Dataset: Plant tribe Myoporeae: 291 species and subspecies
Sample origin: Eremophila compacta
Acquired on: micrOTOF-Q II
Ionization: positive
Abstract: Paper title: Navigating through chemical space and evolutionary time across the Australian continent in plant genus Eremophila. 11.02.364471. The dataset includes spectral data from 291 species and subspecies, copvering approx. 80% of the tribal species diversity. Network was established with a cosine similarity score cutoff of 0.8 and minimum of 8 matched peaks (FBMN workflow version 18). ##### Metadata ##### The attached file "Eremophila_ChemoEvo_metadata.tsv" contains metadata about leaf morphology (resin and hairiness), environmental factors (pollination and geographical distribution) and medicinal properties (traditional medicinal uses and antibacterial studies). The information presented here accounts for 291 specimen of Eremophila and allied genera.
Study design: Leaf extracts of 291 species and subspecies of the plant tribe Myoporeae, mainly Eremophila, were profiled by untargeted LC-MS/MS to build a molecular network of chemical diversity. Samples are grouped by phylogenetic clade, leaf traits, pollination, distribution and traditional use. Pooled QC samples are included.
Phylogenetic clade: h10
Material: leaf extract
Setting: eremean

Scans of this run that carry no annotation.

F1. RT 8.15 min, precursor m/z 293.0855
peaks = {95.013: 79, 113.022: 41, 123.045: 47, 135.079: 100, 137.024: 59, 137.058: 49, 147.045: 35, 155.085: 78, 169.066: 64, 173.096: 42, 183.078: 58, 201.090: 60, 211.077: 57, 239.073: 53}

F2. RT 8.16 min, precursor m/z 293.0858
peaks = {91.053: 43, 95.012: 95, 123.046: 52, 135.080: 100, 137.023: 66, 143.082: 44, 147.044: 44, 155.085: 61, 169.065: 85, 183.080: 63, 187.076: 47, 201.090: 56, 211.075: 55, 239.071: 63}

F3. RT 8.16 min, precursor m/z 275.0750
peaks = {119.046: 15, 128.062: 18, 131.091: 11, 137.020: 18, 141.072: 39, 142.075: 21, 143.086: 44, 153.069: 11, 155.086: 14, 169.067: 100, 170.069: 19, 171.081: 62, 187.077: 27, 197.064: 23}

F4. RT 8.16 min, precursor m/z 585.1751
peaks = {171.080: 20, 183.066: 31, 187.076: 29, 197.058: 19, 213.089: 25, 215.070: 26, 229.087: 46, 239.069: 21, 257.080: 100, 258.084: 16, 275.091: 80, 276.099: 10, 293.101: 77, 294.104: 12}

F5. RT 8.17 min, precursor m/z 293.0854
peaks = {95.013: 38, 107.085: 33, 135.081: 51, 137.024: 52, 147.078: 28, 155.086: 51, 159.080: 28, 169.065: 100, 171.078: 30, 183.080: 56, 187.076: 55, 201.093: 33, 211.074: 45, 239.074: 54}

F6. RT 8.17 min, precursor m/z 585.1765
peaks = {171.083: 23, 183.064: 41, 187.075: 33, 197.057: 27, 213.089: 21, 215.069: 31, 229.088: 37, 239.070: 23, 257.082: 100, 258.084: 17, 275.092: 82, 276.097: 17, 293.102: 90, 294.102: 16}

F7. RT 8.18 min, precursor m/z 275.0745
peaks = {91.054: 12, 128.062: 32, 129.066: 12, 137.022: 13, 141.071: 43, 143.085: 27, 155.082: 13, 159.081: 15, 169.065: 100, 170.069: 23, 171.079: 38, 183.087: 14, 187.076: 26, 197.061: 23}

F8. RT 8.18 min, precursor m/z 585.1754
peaks = {171.080: 22, 183.066: 25, 187.077: 26, 197.059: 23, 213.091: 16, 215.069: 23, 229.085: 57, 239.071: 18, 257.081: 100, 258.086: 14, 275.092: 81, 276.094: 13, 293.101: 86, 294.103: 14}

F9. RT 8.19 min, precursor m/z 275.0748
peaks = {91.053: 15, 115.055: 15, 128.062: 35, 131.085: 19, 137.022: 20, 141.070: 42, 143.084: 46, 159.089: 12, 169.064: 100, 170.070: 31, 171.077: 33, 187.073: 43, 197.059: 17, 201.090: 11}

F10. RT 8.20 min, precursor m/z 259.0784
peaks = {91.055: 7, 93.070: 9, 95.013: 100, 96.016: 5, 121.066: 12, 137.024: 18, 147.081: 5, 149.059: 11, 185.096: 5, 213.093: 5}

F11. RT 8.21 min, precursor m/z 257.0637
peaks = {91.054: 5, 93.070: 11, 95.013: 100, 119.087: 4, 121.064: 13, 137.024: 20, 147.082: 5, 149.059: 12, 185.099: 5, 213.093: 6}

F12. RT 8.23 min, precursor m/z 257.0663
peaks = {91.054: 6, 93.069: 12, 95.013: 100, 121.064: 17, 137.023: 28, 147.081: 6, 149.059: 11, 185.099: 4, 213.090: 6}

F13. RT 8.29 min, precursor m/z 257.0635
peaks = {91.056: 15, 95.014: 100, 97.028: 11, 121.067: 13, 137.026: 21, 142.081: 12, 155.088: 11, 157.101: 11, 165.077: 9, 173.097: 9, 183.076: 16, 185.094: 14, 201.088: 10, 211.073: 15}

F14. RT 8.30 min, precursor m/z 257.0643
peaks = {91.055: 16, 95.013: 100, 121.062: 15, 129.069: 23, 137.028: 23, 142.076: 13, 145.064: 15, 145.096: 20, 147.080: 12, 149.058: 14, 155.085: 13, 183.079: 26, 187.078: 12, 211.079: 25}

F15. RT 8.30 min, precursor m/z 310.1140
peaks = {93.069: 18, 107.084: 55, 121.063: 22, 121.098: 16, 123.043: 24, 125.059: 25, 135.080: 100, 149.096: 28, 163.075: 65, 167.070: 43, 183.069: 30, 215.068: 15, 229.083: 19, 257.083: 17}

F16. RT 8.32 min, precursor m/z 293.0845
peaks = {79.053: 11, 91.054: 17, 95.050: 12, 107.085: 100, 108.089: 10, 117.070: 9, 123.043: 23, 125.060: 9, 135.081: 93, 136.084: 10, 163.076: 25, 183.078: 14, 201.092: 10, 229.086: 13}

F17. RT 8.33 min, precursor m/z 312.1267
peaks = {91.054: 33, 97.030: 73, 105.070: 38, 107.085: 36, 131.086: 39, 135.080: 43, 147.079: 54, 149.095: 100, 159.080: 64, 161.098: 30, 163.072: 29, 177.092: 48, 183.071: 34, 231.098: 31}

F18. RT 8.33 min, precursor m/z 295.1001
peaks = {79.054: 14, 91.053: 20, 95.049: 20, 97.029: 24, 107.086: 100, 108.090: 25, 123.044: 24, 131.086: 13, 135.081: 94, 136.084: 23, 147.080: 20, 159.081: 18, 163.075: 24, 201.090: 19}

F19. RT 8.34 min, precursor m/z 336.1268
peaks = {85.064: 30, 91.053: 12, 97.027: 17, 131.086: 59, 133.101: 17, 135.078: 11, 142.055: 10, 147.079: 13, 149.098: 56, 159.082: 69, 177.092: 100, 178.096: 14, 195.101: 41, 203.105: 17}

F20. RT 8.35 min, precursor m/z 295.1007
peaks = {91.054: 24, 95.048: 21, 97.029: 39, 105.070: 19, 107.086: 100, 119.085: 18, 123.044: 21, 131.085: 31, 135.081: 82, 136.085: 21, 147.082: 26, 149.093: 25, 185.095: 19, 201.092: 26}

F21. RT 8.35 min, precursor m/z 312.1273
peaks = {93.069: 51, 95.049: 66, 97.029: 77, 131.086: 64, 133.101: 41, 147.084: 52, 149.095: 85, 159.079: 66, 177.090: 100, 185.096: 39, 195.102: 49, 201.094: 40, 213.093: 42, 259.099: 40}

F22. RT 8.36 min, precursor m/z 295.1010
peaks = {91.054: 36, 95.049: 39, 97.028: 59, 105.069: 27, 107.085: 100, 131.085: 46, 133.065: 26, 133.099: 26, 135.080: 83, 149.096: 39, 159.078: 51, 163.073: 26, 177.091: 48, 201.089: 33}

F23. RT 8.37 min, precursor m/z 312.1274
peaks = {85.064: 45, 93.070: 31, 95.048: 60, 97.029: 64, 131.086: 83, 147.081: 41, 149.095: 70, 159.080: 66, 177.092: 100, 195.102: 72, 201.090: 44, 213.091: 31, 231.101: 31, 259.098: 39}

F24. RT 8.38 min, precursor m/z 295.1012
peaks = {91.054: 47, 95.048: 66, 97.029: 83, 107.085: 100, 121.063: 33, 131.085: 96, 133.102: 32, 135.080: 77, 149.095: 79, 159.081: 69, 173.095: 30, 177.091: 78, 195.099: 42, 201.089: 39}

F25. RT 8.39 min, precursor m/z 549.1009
peaks = {85.027: 10, 105.021: 5, 109.032: 9, 127.037: 9, 159.029: 12, 301.069: 100, 302.072: 26}

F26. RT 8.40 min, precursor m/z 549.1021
peaks = {85.026: 12, 109.027: 8, 127.038: 6, 145.047: 6, 159.028: 5, 301.070: 100, 302.074: 22}

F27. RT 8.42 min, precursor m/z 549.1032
peaks = {85.028: 11, 99.044: 6, 105.018: 6, 109.030: 8, 127.040: 10, 145.046: 6, 159.028: 7, 301.071: 100, 302.074: 21}

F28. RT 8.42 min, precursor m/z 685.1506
peaks = {207.063: 100, 208.069: 20, 317.068: 16, 351.108: 8, 369.117: 16, 369.160: 10}

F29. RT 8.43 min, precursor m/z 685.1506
peaks = {175.038: 7, 207.065: 100, 208.071: 17, 317.062: 15, 351.101: 9, 369.116: 11}

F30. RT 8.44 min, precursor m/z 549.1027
peaks = {85.030: 11, 109.027: 5, 127.042: 9, 145.050: 7, 159.030: 5, 301.071: 100, 302.079: 20, 303.071: 4}

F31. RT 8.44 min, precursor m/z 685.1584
peaks = {175.040: 4, 207.064: 100, 208.068: 13, 317.067: 11, 351.103: 8, 351.149: 6, 369.119: 15}

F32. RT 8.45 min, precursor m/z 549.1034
peaks = {85.031: 6, 105.019: 5, 109.031: 6, 127.043: 10, 145.049: 7, 159.028: 8, 207.084: 5, 301.068: 100, 302.075: 13, 304.131: 5}

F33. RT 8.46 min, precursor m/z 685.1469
peaks = {207.064: 100, 208.066: 11, 317.059: 15, 351.111: 6, 369.123: 12}

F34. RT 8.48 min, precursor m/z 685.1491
peaks = {175.036: 4, 207.066: 100, 208.069: 15, 317.064: 14, 351.114: 6, 369.115: 19}

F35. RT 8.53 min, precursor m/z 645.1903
peaks = {81.068: 30, 119.086: 11, 121.101: 12, 149.098: 93, 150.106: 7, 167.107: 86, 168.111: 7, 293.137: 23, 311.152: 29, 312.151: 8, 317.067: 100, 318.071: 17, 329.162: 26, 329.214: 9}

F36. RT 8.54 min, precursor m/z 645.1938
peaks = {81.071: 33, 121.097: 9, 149.096: 92, 150.102: 6, 167.107: 58, 168.109: 7, 293.137: 20, 311.152: 20, 312.155: 6, 317.066: 100, 318.068: 19, 329.161: 30, 330.161: 7}

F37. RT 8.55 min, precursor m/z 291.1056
peaks = {81.032: 5, 95.012: 37, 99.044: 16, 107.085: 8, 119.088: 6, 127.039: 100, 128.034: 5, 135.082: 9, 141.063: 7, 145.107: 5, 149.062: 6, 163.077: 6, 175.096: 5, 213.097: 6}

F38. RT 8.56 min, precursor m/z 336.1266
peaks = {85.064: 39, 97.030: 21, 105.069: 13, 131.085: 66, 133.100: 23, 142.051: 29, 147.081: 12, 149.097: 59, 159.079: 65, 160.080: 16, 177.091: 100, 178.095: 12, 195.101: 56, 203.105: 22}

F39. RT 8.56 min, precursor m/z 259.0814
peaks = {91.056: 8, 93.070: 8, 95.012: 100, 96.018: 6, 107.048: 6, 121.065: 18, 123.043: 6, 129.066: 9, 137.023: 20, 147.081: 8, 149.059: 14, 161.056: 7, 177.055: 6, 185.092: 7}

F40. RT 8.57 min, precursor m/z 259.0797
peaks = {91.053: 7, 93.070: 7, 95.013: 100, 119.084: 5, 121.065: 14, 123.043: 5, 137.024: 20, 142.078: 4, 147.083: 5, 149.057: 12, 163.073: 4, 171.078: 4, 185.096: 7, 198.067: 4}

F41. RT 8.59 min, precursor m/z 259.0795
peaks = {91.055: 8, 93.070: 10, 95.013: 100, 96.015: 4, 121.064: 11, 137.024: 24, 147.078: 6, 149.060: 12, 167.083: 5, 177.055: 4, 185.096: 5, 213.091: 5}

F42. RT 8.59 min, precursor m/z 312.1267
peaks = {85.066: 26, 91.054: 24, 97.028: 74, 105.071: 21, 119.086: 36, 131.084: 41, 133.100: 35, 147.080: 78, 149.096: 34, 159.080: 39, 177.091: 100, 183.064: 20, 185.093: 24, 195.101: 43}

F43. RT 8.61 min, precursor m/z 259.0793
peaks = {91.055: 6, 93.071: 9, 95.013: 100, 96.016: 5, 113.023: 5, 119.085: 4, 121.064: 11, 137.023: 23, 147.081: 5, 149.058: 11, 185.095: 4, 213.090: 5}

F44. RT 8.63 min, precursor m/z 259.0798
peaks = {91.054: 5, 93.070: 8, 95.013: 100, 96.016: 5, 119.085: 4, 121.065: 12, 137.023: 20, 147.080: 6, 149.060: 11, 213.089: 5}

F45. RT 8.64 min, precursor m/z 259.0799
peaks = {91.054: 6, 93.070: 9, 95.013: 100, 96.017: 5, 113.023: 4, 121.065: 14, 137.023: 21, 147.080: 5, 149.059: 11, 213.091: 5}

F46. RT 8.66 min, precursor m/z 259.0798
peaks = {91.055: 6, 93.070: 8, 95.013: 100, 96.016: 5, 119.085: 4, 121.065: 10, 137.023: 20, 147.079: 6, 149.060: 11, 213.091: 6}

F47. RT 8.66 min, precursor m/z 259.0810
peaks = {91.054: 6, 93.069: 8, 95.013: 100, 96.016: 4, 113.023: 4, 119.086: 5, 121.065: 11, 137.023: 22, 147.080: 6, 149.058: 12, 213.091: 5}

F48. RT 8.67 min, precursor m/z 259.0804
peaks = {91.055: 4, 93.070: 9, 95.013: 100, 96.017: 4, 113.022: 5, 121.064: 10, 137.024: 21, 147.081: 7, 149.059: 9, 213.091: 6}

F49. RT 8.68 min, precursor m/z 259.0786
peaks = {91.055: 7, 93.069: 9, 95.013: 100, 96.017: 5, 119.085: 5, 121.064: 12, 137.024: 19, 147.080: 5, 149.060: 10, 185.096: 4, 213.091: 5}

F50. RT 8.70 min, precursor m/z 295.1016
peaks = {85.064: 34, 91.054: 19, 95.014: 20, 95.050: 34, 97.028: 50, 105.070: 27, 121.101: 20, 131.085: 100, 133.104: 27, 147.078: 27, 149.095: 63, 159.080: 74, 177.091: 79, 195.103: 31}

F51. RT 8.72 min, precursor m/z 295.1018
peaks = {85.065: 21, 93.069: 19, 95.050: 16, 97.030: 39, 105.071: 15, 121.101: 17, 131.086: 100, 132.088: 17, 133.100: 46, 149.096: 85, 159.080: 67, 177.091: 97, 178.091: 16, 195.102: 31}

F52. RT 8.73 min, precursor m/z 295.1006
peaks = {85.065: 34, 91.056: 16, 95.050: 12, 97.027: 37, 97.062: 13, 121.101: 17, 131.086: 81, 133.101: 30, 137.059: 13, 147.081: 15, 149.098: 51, 159.082: 60, 177.089: 100, 195.100: 31}

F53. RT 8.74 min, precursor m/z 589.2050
peaks = {85.064: 10, 106.061: 6, 121.065: 7, 159.086: 7, 177.090: 24, 183.063: 19, 195.103: 100, 196.107: 14, 249.105: 8, 259.109: 15, 277.103: 21, 295.120: 19, 378.128: 5}

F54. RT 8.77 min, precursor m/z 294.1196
peaks = {85.063: 35, 95.049: 22, 97.028: 28, 97.063: 22, 125.060: 49, 131.085: 93, 133.099: 33, 149.096: 73, 159.080: 93, 167.069: 100, 177.091: 96, 185.092: 38, 195.093: 39, 213.094: 28}

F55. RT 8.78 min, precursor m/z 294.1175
peaks = {85.064: 22, 97.027: 35, 107.049: 18, 121.065: 15, 125.059: 71, 131.085: 50, 147.079: 18, 149.060: 19, 149.094: 40, 159.078: 31, 167.072: 100, 177.093: 31, 195.099: 15, 213.093: 22}

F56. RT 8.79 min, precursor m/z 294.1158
peaks = {79.053: 12, 107.050: 18, 121.066: 17, 125.060: 81, 131.085: 26, 149.062: 22, 149.100: 17, 159.080: 25, 167.070: 100, 168.072: 15, 177.092: 17, 185.095: 17, 195.087: 13, 213.091: 18}

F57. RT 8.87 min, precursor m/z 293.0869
peaks = {79.054: 11, 81.070: 14, 95.013: 39, 107.051: 16, 113.024: 13, 121.065: 21, 123.044: 9, 125.059: 84, 149.062: 15, 167.070: 100, 185.096: 16, 195.081: 17, 213.091: 31, 241.087: 13}

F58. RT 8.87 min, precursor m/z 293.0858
peaks = {79.054: 18, 81.070: 12, 95.014: 21, 97.065: 10, 107.052: 12, 113.023: 12, 121.064: 16, 123.046: 13, 125.061: 81, 149.064: 15, 167.071: 100, 185.096: 15, 213.090: 24, 241.089: 10}

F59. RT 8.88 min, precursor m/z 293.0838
peaks = {79.055: 11, 95.013: 38, 95.045: 10, 107.048: 19, 113.022: 27, 121.065: 15, 123.043: 18, 125.060: 74, 149.059: 17, 167.070: 100, 168.074: 13, 185.093: 14, 213.093: 20, 241.087: 13}

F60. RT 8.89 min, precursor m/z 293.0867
peaks = {79.053: 17, 81.070: 14, 95.013: 55, 107.053: 13, 113.024: 14, 121.066: 20, 123.045: 30, 125.059: 96, 149.061: 17, 167.071: 100, 169.101: 18, 185.098: 21, 213.089: 30, 241.084: 14}

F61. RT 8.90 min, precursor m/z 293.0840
peaks = {79.054: 16, 81.069: 16, 95.013: 74, 107.050: 28, 111.044: 13, 113.023: 33, 123.046: 14, 125.060: 62, 149.060: 25, 167.070: 100, 185.093: 16, 185.123: 14, 213.086: 19, 241.092: 16}

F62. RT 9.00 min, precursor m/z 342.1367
peaks = {67.051: 7, 83.013: 25, 83.048: 23, 99.042: 12, 127.038: 100, 137.086: 6, 165.062: 7, 179.066: 6, 183.066: 39, 184.070: 7, 201.093: 7, 217.086: 10, 229.093: 6, 257.099: 7}

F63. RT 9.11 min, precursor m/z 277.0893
peaks = {79.054: 25, 81.069: 25, 107.049: 30, 121.065: 28, 125.060: 100, 128.059: 22, 129.068: 34, 142.076: 34, 157.100: 29, 167.077: 49, 169.103: 28, 185.095: 71, 195.085: 38, 213.090: 53}

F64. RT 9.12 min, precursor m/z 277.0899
peaks = {79.054: 35, 81.070: 23, 107.049: 34, 121.065: 33, 125.060: 100, 129.069: 31, 141.068: 25, 142.078: 23, 154.079: 26, 157.101: 33, 167.077: 56, 185.096: 63, 195.079: 31, 213.092: 54}

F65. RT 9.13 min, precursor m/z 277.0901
peaks = {79.053: 31, 81.069: 21, 107.049: 37, 121.065: 28, 125.060: 100, 129.069: 35, 142.077: 29, 149.058: 22, 154.076: 24, 157.102: 35, 167.076: 61, 185.097: 71, 195.080: 35, 213.090: 54}

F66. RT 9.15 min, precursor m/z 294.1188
peaks = {107.048: 16, 121.069: 11, 125.061: 65, 129.068: 10, 149.060: 15, 167.070: 100, 168.082: 11, 169.101: 22, 179.085: 10, 185.097: 33, 195.078: 20, 213.090: 40, 241.090: 22, 259.100: 11}

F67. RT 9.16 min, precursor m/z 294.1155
peaks = {79.055: 17, 107.050: 20, 121.065: 18, 125.061: 100, 149.064: 29, 167.073: 76, 168.077: 12, 169.108: 23, 185.096: 36, 186.096: 18, 195.083: 30, 197.097: 21, 213.091: 50, 241.086: 26}

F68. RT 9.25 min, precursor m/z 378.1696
peaks = {136.076: 19, 149.095: 8, 159.077: 9, 162.091: 10, 177.089: 19, 195.109: 15, 217.209: 9, 266.142: 10, 268.169: 9, 296.163: 41, 297.165: 10, 314.174: 100, 315.177: 42, 332.186: 14}

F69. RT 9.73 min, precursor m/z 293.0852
peaks = {91.055: 24, 93.070: 17, 105.071: 16, 107.086: 66, 109.066: 18, 111.044: 25, 121.063: 19, 131.087: 26, 135.081: 100, 145.102: 13, 147.078: 14, 159.082: 21, 163.078: 18, 187.080: 18}

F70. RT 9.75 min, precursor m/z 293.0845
peaks = {79.054: 13, 91.055: 19, 93.069: 13, 105.068: 10, 107.086: 67, 109.064: 11, 111.044: 15, 117.071: 12, 131.087: 16, 135.082: 100, 137.061: 14, 159.079: 14, 163.077: 14, 187.076: 13}

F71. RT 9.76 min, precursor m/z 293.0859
peaks = {79.055: 22, 91.054: 28, 105.071: 21, 107.085: 76, 109.065: 18, 111.044: 31, 119.083: 17, 131.088: 21, 135.081: 100, 137.059: 22, 145.100: 16, 159.082: 18, 165.090: 19, 187.073: 16}

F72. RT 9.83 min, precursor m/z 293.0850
peaks = {81.070: 19, 83.012: 23, 91.055: 14, 109.065: 18, 109.101: 23, 111.044: 14, 119.086: 24, 123.044: 15, 135.080: 16, 137.060: 29, 147.080: 100, 165.091: 25, 175.074: 27, 187.074: 13}

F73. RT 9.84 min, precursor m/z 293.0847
peaks = {83.013: 15, 91.055: 18, 107.086: 18, 109.064: 16, 109.101: 34, 111.043: 23, 119.086: 32, 131.085: 14, 135.080: 20, 137.059: 35, 137.093: 14, 147.080: 100, 165.092: 24, 175.075: 20}

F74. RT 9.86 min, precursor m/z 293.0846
peaks = {81.070: 20, 83.012: 17, 91.054: 21, 107.086: 19, 109.065: 16, 109.101: 26, 111.045: 19, 119.086: 28, 125.059: 16, 135.079: 29, 137.059: 32, 147.080: 100, 165.092: 17, 175.075: 22}

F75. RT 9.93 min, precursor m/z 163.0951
peaks = {77.038: 23, 79.056: 14, 91.053: 11, 107.050: 100, 108.053: 12, 115.057: 9, 121.066: 5}

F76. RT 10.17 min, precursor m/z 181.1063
peaks = {69.071: 14, 79.055: 39, 81.071: 24, 91.055: 56, 93.069: 100, 95.084: 40, 105.071: 32, 107.085: 96, 109.101: 15, 119.089: 14, 121.099: 57, 135.116: 78, 145.100: 20, 163.113: 31}

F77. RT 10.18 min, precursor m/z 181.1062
peaks = {77.039: 22, 79.056: 35, 81.070: 21, 91.056: 23, 93.069: 86, 95.088: 31, 105.069: 30, 107.085: 100, 119.085: 30, 120.093: 18, 121.104: 43, 135.118: 50, 145.101: 22, 163.111: 23}

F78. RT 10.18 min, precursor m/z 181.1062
peaks = {79.054: 36, 81.070: 27, 91.054: 35, 93.070: 96, 95.085: 35, 105.069: 26, 107.085: 100, 119.084: 16, 121.064: 25, 121.100: 51, 135.115: 70, 139.073: 17, 145.099: 22, 163.111: 25}

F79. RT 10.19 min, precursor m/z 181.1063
peaks = {79.053: 35, 81.069: 25, 91.054: 43, 93.069: 80, 95.084: 35, 105.070: 24, 107.086: 100, 119.085: 21, 121.063: 19, 121.101: 53, 135.117: 67, 139.076: 17, 145.100: 19, 163.112: 19}

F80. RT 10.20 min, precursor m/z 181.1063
peaks = {67.055: 14, 77.038: 19, 79.055: 28, 81.071: 23, 91.054: 23, 93.070: 93, 95.086: 33, 105.070: 20, 107.086: 100, 119.086: 23, 121.102: 47, 135.117: 66, 145.102: 21, 163.112: 18}

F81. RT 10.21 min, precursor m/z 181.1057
peaks = {77.038: 22, 79.053: 39, 81.070: 24, 91.053: 26, 93.069: 93, 95.085: 39, 105.073: 25, 107.086: 100, 119.087: 19, 121.065: 20, 121.101: 45, 135.117: 59, 145.103: 18, 163.113: 27}

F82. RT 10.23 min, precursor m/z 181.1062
peaks = {67.053: 22, 77.038: 31, 79.054: 44, 81.069: 32, 91.057: 29, 93.070: 92, 95.085: 55, 105.070: 34, 107.051: 26, 107.086: 100, 121.101: 48, 135.117: 86, 145.101: 26, 163.111: 32}

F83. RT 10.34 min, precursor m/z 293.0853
peaks = {81.069: 15, 91.053: 22, 105.069: 16, 109.065: 25, 109.100: 26, 111.044: 18, 119.088: 32, 123.045: 21, 137.061: 42, 137.091: 16, 147.080: 100, 165.091: 23, 175.071: 18, 193.087: 20}

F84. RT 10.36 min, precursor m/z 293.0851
peaks = {81.069: 17, 83.011: 14, 109.102: 34, 111.044: 16, 119.085: 33, 123.042: 14, 125.060: 13, 137.060: 40, 137.095: 24, 147.080: 100, 148.082: 20, 165.089: 20, 175.077: 18, 187.077: 13}

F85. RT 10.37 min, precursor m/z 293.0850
peaks = {81.068: 14, 91.053: 12, 109.065: 11, 109.101: 33, 111.044: 18, 119.085: 30, 123.044: 17, 137.060: 26, 137.095: 16, 147.080: 100, 148.083: 13, 165.092: 21, 175.076: 18, 193.085: 19}

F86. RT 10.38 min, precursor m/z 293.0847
peaks = {81.069: 13, 83.011: 15, 91.053: 11, 109.066: 14, 109.101: 42, 111.043: 19, 119.085: 30, 123.044: 19, 137.061: 36, 137.094: 19, 147.080: 100, 148.081: 12, 165.091: 28, 175.075: 16}

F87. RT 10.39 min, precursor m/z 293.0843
peaks = {83.014: 13, 91.054: 19, 109.066: 12, 109.101: 38, 111.043: 21, 119.085: 30, 123.044: 22, 137.060: 29, 137.094: 16, 147.080: 100, 148.084: 11, 165.092: 26, 175.078: 12, 193.087: 14}

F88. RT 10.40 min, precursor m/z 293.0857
peaks = {83.013: 13, 91.053: 17, 109.065: 19, 109.101: 45, 111.044: 20, 119.085: 20, 123.044: 27, 137.059: 38, 137.088: 11, 147.081: 100, 148.084: 14, 165.090: 30, 175.073: 18, 193.087: 13}

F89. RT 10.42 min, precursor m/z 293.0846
peaks = {83.011: 13, 109.065: 16, 109.101: 36, 111.045: 15, 119.085: 34, 123.044: 15, 125.060: 14, 131.084: 14, 137.059: 40, 147.081: 100, 148.085: 13, 165.090: 34, 175.076: 19, 193.085: 13}

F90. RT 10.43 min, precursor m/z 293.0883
peaks = {81.072: 15, 83.012: 17, 91.054: 14, 93.069: 14, 109.064: 17, 109.100: 43, 111.046: 19, 119.085: 26, 123.045: 16, 137.061: 35, 137.095: 19, 147.080: 100, 165.090: 26, 175.075: 14}

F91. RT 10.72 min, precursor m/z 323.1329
peaks = {83.049: 100, 84.063: 7, 99.090: 6, 109.029: 6, 109.103: 10, 125.024: 19, 133.070: 9, 136.088: 10, 137.093: 11, 149.097: 13, 151.074: 5, 161.089: 5, 181.121: 5, 183.067: 5}
